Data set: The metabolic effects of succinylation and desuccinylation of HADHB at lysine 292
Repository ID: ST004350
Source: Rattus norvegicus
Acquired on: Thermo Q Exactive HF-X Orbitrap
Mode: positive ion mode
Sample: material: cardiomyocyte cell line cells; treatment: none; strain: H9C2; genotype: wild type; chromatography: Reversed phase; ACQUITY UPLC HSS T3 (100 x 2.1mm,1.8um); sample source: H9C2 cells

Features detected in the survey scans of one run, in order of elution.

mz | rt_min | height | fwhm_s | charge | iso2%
281.1384 | 5.22 | 9.7e5 | 7 | - | -
83.0500 | 5.22 | 8.0e5 | 18 | - | -
592.2199 | 5.23 | 1.3e6 | 8 | - | -
218.9846 | 5.23 | 9.1e5 | 48 | - | -
381.2532 | 5.23 | 8.1e5 | 6 | - | -
293.1720 | 5.23 | 7.4e5 | 10 | - | -
452.1895 | 5.24 | 5.9e6 | 3 | 1 | -
83.0550 | 5.24 | 1.0e6 | 16 | - | -
564.1135 | 5.24 | 8.7e5 | 4 | - | -
228.1590 | 5.24 | 8.5e5 | 4 | - | -
527.3194 | 5.24 | 7.8e5 | 5 | - | -
251.0001 | 5.24 | 7.7e5 | 16 | - | -
216.1596 | 5.25 | 4.3e6 | 5 | - | -
196.0171 | 5.25 | 1.4e6 | 214 | - | -
209.1175 | 5.25 | 1.1e6 | 6 | - | -
170.1179 | 5.25 | 9.7e5 | 4 | - | -
298.2737 | 5.25 | 8.3e5 | 7 | - | -
560.2439 | 5.27 | 9.6e6 | 5 | 1 | -
235.1309 | 5.27 | 3.1e6 | 15 | - | -
230.1750 | 5.27 | 2.3e6 | 6 | - | -
213.1488 | 5.27 | 2.0e6 | 7 | - | -
137.0960 | 5.27 | 1.3e6 | 97 | - | -
280.1362 | 5.27 | 1.1e6 | 7 | - | -
195.0648 | 5.28 | 4.4e6 | 7 | - | -
180.1384 | 5.28 | 2.2e6 | 3 | - | -
294.1735 | 5.28 | 1.2e6 | 4 | - | -
219.1013 | 5.29 | 4.7e6 | 4 | - | -
175.1121 | 5.29 | 1.0e6 | 8 | - | -
429.1886 | 5.29 | 7.7e5 | 4 | - | -
558.2283 | 5.30 | 5.8e6 | 4 | - | -
232.1901 | 5.30 | 4.3e6 | 4 | - | -
276.1445 | 5.30 | 3.9e6 | 4 | - | -
184.1694 | 5.30 | 1.5e6 | 3 | - | -
289.0476 | 5.30 | 1.2e6 | 3 | - | -
281.0992 | 5.30 | 1.0e6 | 3 | - | -
153.9932 | 5.30 | 7.7e5 | 15 | - | -
199.1325 | 5.30 | 7.4e5 | 5 | - | -
346.2041 | 5.32 | 8.4e6 | 6 | 1 | -
299.1099 | 5.32 | 3.2e6 | 4 | - | -
180.1019 | 5.32 | 2.8e6 | 4 | - | -
277.1273 | 5.32 | 2.8e6 | 4 | - | -
157.0495 | 5.32 | 1.7e6 | 4 | - | -
253.1621 | 5.32 | 1.6e6 | 8 | - | -
268.9979 | 5.32 | 1.2e6 | 82 | - | -
151.0758 | 5.32 | 1.1e6 | 5 | - | -
137.1323 | 5.33 | 6.4e6 | 5 | - | -
155.1430 | 5.33 | 4.6e6 | 4 | - | -
81.0703 | 5.33 | 4.6e6 | 5 | - | -
563.9122 | 5.33 | 1.9e6 | 14 | - | -
284.1447 | 5.34 | 1.6e6 | 5 | - | -
563.5097 | 5.34 | 1.2e6 | 27 | - | -
151.1482 | 5.34 | 9.1e5 | 4 | - | -
260.2582 | 5.34 | 8.5e5 | 7 | - | -
169.1587 | 5.34 | 8.2e5 | 4 | - | -
292.1532 | 5.35 | 8.5e6 | 4 | 1 | -
375.1937 | 5.35 | 4.9e6 | 6 | 1 | -
147.0807 | 5.35 | 2.1e6 | 5 | - | -
165.1275 | 5.35 | 1.1e6 | 28 | - | -
524.2071 | 5.37 | 6.3e6 | 5 | - | -
214.1807 | 5.37 | 4.5e6 | 7 | - | -
222.1119 | 5.37 | 1.4e6 | 7 | - | -
241.1427 | 5.37 | 1.2e6 | 6 | - | -
398.2006 | 5.37 | 1.2e6 | 4 | - | -
277.1781 | 5.37 | 1.0e6 | 15 | - | -
258.1704 | 5.37 | 9.6e5 | 4 | - | -
261.1122 | 5.38 | 4.9e6 | 5 | - | -
490.2594 | 5.38 | 2.7e6 | 8 | - | -
284.9596 | 5.38 | 2.1e6 | 4 | - | -
286.9585 | 5.38 | 1.9e6 | 4 | - | -
310.1642 | 5.38 | 1.7e6 | 8 | - | -
315.1197 | 5.38 | 1.2e6 | 5 | - | -
272.2216 | 5.38 | 1.2e6 | 4 | - | -
229.1253 | 5.38 | 8.1e5 | 3 | - | -
563.7108 | 5.39 | 2.1e6 | 17 | - | -
275.1279 | 5.39 | 2.0e6 | 5 | - | -
306.1700 | 5.39 | 2.0e6 | 3 | - | -
275.1416 | 5.39 | 1.7e6 | 8 | - | -
293.1383 | 5.39 | 1.6e6 | 5 | - | -
247.1332 | 5.39 | 1.3e6 | 8 | - | -
313.1945 | 5.39 | 1.2e6 | 6 | - | -
243.1020 | 5.39 | 1.0e6 | 4 | - | -
109.5217 | 5.40 | 3.4e6 | 177 | - | -
396.1474 | 5.40 | 3.1e6 | 4 | - | -
425.2789 | 5.40 | 2.7e6 | 10 | 1 | -
233.1177 | 5.40 | 2.1e6 | 8 | - | -
302.3059 | 5.40 | 2.0e6 | 9 | - | -
332.1885 | 5.40 | 1.9e6 | 8 | - | -
431.2051 | 5.40 | 1.2e6 | 15 | - | -
81.0452 | 5.40 | 8.6e5 | 26 | - | -
213.1430 | 5.41 | 5.7e6 | 8 | 2 | -
267.1598 | 5.41 | 3.9e6 | 8 | - | -
145.0647 | 5.41 | 3.7e6 | 5 | - | -
135.0807 | 5.41 | 2.5e6 | 7 | - | -
301.0100 | 5.41 | 2.0e6 | 4 | - | -
486.3626 | 5.41 | 1.3e6 | 7 | - | -
243.2072 | 5.41 | 8.1e5 | 4 | - | -
163.0750 | 5.43 | 6.5e6 | 4 | 1 | -
133.0650 | 5.43 | 2.1e6 | 7 | - | -
442.3366 | 5.43 | 1.9e6 | 5 | - | -
83.0644 | 5.43 | 1.8e6 | 6 | - | -
215.9827 | 5.43 | 1.1e6 | 58 | - | -
348.3119 | 5.43 | 9.8e5 | 7 | - | -
230.1751 | 5.43 | 8.2e5 | 5 | - | -
80.0500 | 5.44 | 8.7e6 | 104 | 1 | -
177.1271 | 5.44 | 5.2e6 | 4 | - | -
342.1732 | 5.44 | 4.6e6 | 4 | - | -
219.1012 | 5.44 | 4.3e6 | 4 | - | -
268.1530 | 5.44 | 2.5e6 | 4 | - | -
251.2119 | 5.44 | 1.7e6 | 3 | - | -
217.1199 | 5.44 | 1.2e6 | 3 | - | -
165.0911 | 5.44 | 8.9e5 | 16 | - | -
330.1731 | 5.44 | 8.8e5 | 6 | - | -
209.1532 | 5.45 | 3.3e6 | 12 | - | -
149.1324 | 5.45 | 1.7e6 | 15 | - | -
760.1284 | 5.45 | 9.2e5 | 11 | - | -
124.0396 | 5.45 | 8.6e5 | 10 | - | -
519.1418 | 5.45 | 7.6e5 | 9 | - | -
282.1522 | 5.47 | 1.3e6 | 10 | - | -
530.3089 | 5.47 | 1.3e6 | 5 | - | -
113.0964 | 5.47 | 1.1e6 | 9 | - | -
175.1120 | 5.47 | 8.6e5 | 4 | - | -
564.1135 | 5.47 | 8.0e5 | 9 | - | -
359.2876 | 5.48 | 7.0e6 | 4 | - | -
258.2214 | 5.48 | 4.3e6 | 10 | 1 | -
276.2328 | 5.48 | 3.9e6 | 10 | 1 | -
360.2917 | 5.48 | 2.9e6 | 4 | - | -
395.3086 | 5.48 | 1.9e6 | 3 | - | -
281.1380 | 5.48 | 1.5e6 | 4 | - | -
227.0911 | 5.48 | 9.8e5 | 5 | - | -
224.0920 | 5.49 | 2.6e6 | 5 | - | -
759.9812 | 5.49 | 1.6e6 | 13 | - | -
372.1652 | 5.49 | 1.5e6 | 4 | - | -
243.1590 | 5.49 | 1.4e6 | 9 | - | -
511.2958 | 5.49 | 1.2e6 | 4 | - | -
459.2649 | 5.49 | 9.8e5 | 7 | - | -
702.5612 | 5.49 | 7.5e5 | 12 | - | -
592.2203 | 5.50 | 2.5e6 | 5 | - | -
269.1746 | 5.50 | 1.2e6 | 42 | - | -
783.5708 | 5.50 | 7.4e5 | 6 | - | -
102.5358 | 5.51 | 3.3e6 | 134 | - | -
230.1357 | 5.51 | 2.3e6 | 12 | 2 | -
239.1269 | 5.51 | 1.1e6 | 6 | - | -
205.1590 | 5.51 | 1.1e6 | 7 | - | -
265.1428 | 5.51 | 8.1e5 | 16 | - | -
300.2903 | 5.53 | 2.6e6 | 19 | - | -
354.2402 | 5.53 | 7.4e5 | 4 | - | -
292.2069 | 5.54 | 3.4e6 | 11 | 1 | -
258.2063 | 5.54 | 1.7e6 | 4 | - | -
127.1232 | 5.54 | 9.3e5 | 50 | - | -
265.1785 | 5.54 | 9.2e5 | 4 | - | -
285.0898 | 5.55 | 1.6e6 | 4 | - | -
167.1433 | 5.55 | 1.2e6 | 22 | - | -
83.0666 | 5.55 | 1.0e6 | 4 | - | -
199.1114 | 5.55 | 9.1e5 | 4 | - | -
245.1165 | 5.56 | 6.0e6 | 5 | 1 | -
263.1279 | 5.56 | 5.5e6 | 5 | - | -
338.1429 | 5.56 | 4.6e6 | 5 | - | -
217.1216 | 5.56 | 2.3e6 | 5 | - | -
221.0746 | 5.56 | 1.6e6 | 3 | - | -
185.1540 | 5.56 | 1.0e6 | 8 | - | -
113.1075 | 5.56 | 9.7e5 | 8 | - | -
225.1853 | 5.56 | 9.0e5 | 8 | - | -
245.0772 | 5.56 | 7.7e5 | 25 | - | -
310.2166 | 5.58 | 6.0e6 | 10 | 1 | -
225.1489 | 5.58 | 2.7e6 | 6 | - | -
223.0961 | 5.58 | 2.5e6 | 6 | - | -
179.1433 | 5.58 | 2.1e6 | 19 | - | -
651.7584 | 5.58 | 1.4e6 | 8 | - | -
99.5125 | 5.58 | 1.2e6 | 81 | - | -
357.0484 | 5.58 | 9.2e5 | 10 | - | -
251.0471 | 5.58 | 8.1e5 | 3 | - | -
345.2645 | 5.58 | 7.7e5 | 5 | - | -
117.0743 | 5.58 | 7.6e5 | 5 | - | -
167.1064 | 5.59 | 2.7e6 | 7 | - | -
95.0444 | 5.59 | 1.6e6 | 59 | - | -
194.1539 | 5.59 | 1.3e6 | 3 | - | -
759.8361 | 5.59 | 8.8e5 | 8 | - | -
103.0587 | 5.59 | 7.6e5 | 17 | - | -
166.1228 | 5.60 | 9.5e6 | 4 | - | -
111.0397 | 5.60 | 8.9e6 | 182 | - | -
429.1892 | 5.60 | 4.2e6 | 3 | - | -
111.5189 | 5.60 | 1.5e6 | 64 | - | -
299.0605 | 5.60 | 1.3e6 | 3 | - | -
111.5413 | 5.60 | 1.2e6 | 7 | - | -
184.1117 | 5.60 | 9.5e5 | 4 | - | -
122.5475 | 5.62 | 8.6e6 | 83 | - | -
233.1043 | 5.62 | 7.7e6 | 5 | - | -
111.5227 | 5.62 | 6.7e6 | 59 | - | -
222.1699 | 5.62 | 6.4e6 | 7 | - | -
200.9961 | 5.62 | 4.1e6 | 71 | - | -
158.9864 | 5.62 | 3.2e6 | 76 | - | -
129.0703 | 5.62 | 3.1e6 | 4 | - | -
181.0150 | 5.62 | 2.7e6 | 55 | - | -
746.5651 | 5.62 | 2.5e6 | 17 | - | -
211.1233 | 5.62 | 2.1e6 | 5 | - | -
133.0324 | 5.62 | 1.8e6 | 6 | - | -
370.3555 | 5.62 | 1.1e6 | 16 | - | -
183.0100 | 5.62 | 1.1e6 | 7 | - | -
772.5856 | 5.62 | 1.0e6 | 7 | - | -
396.3324 | 5.62 | 9.7e5 | 7 | - | -
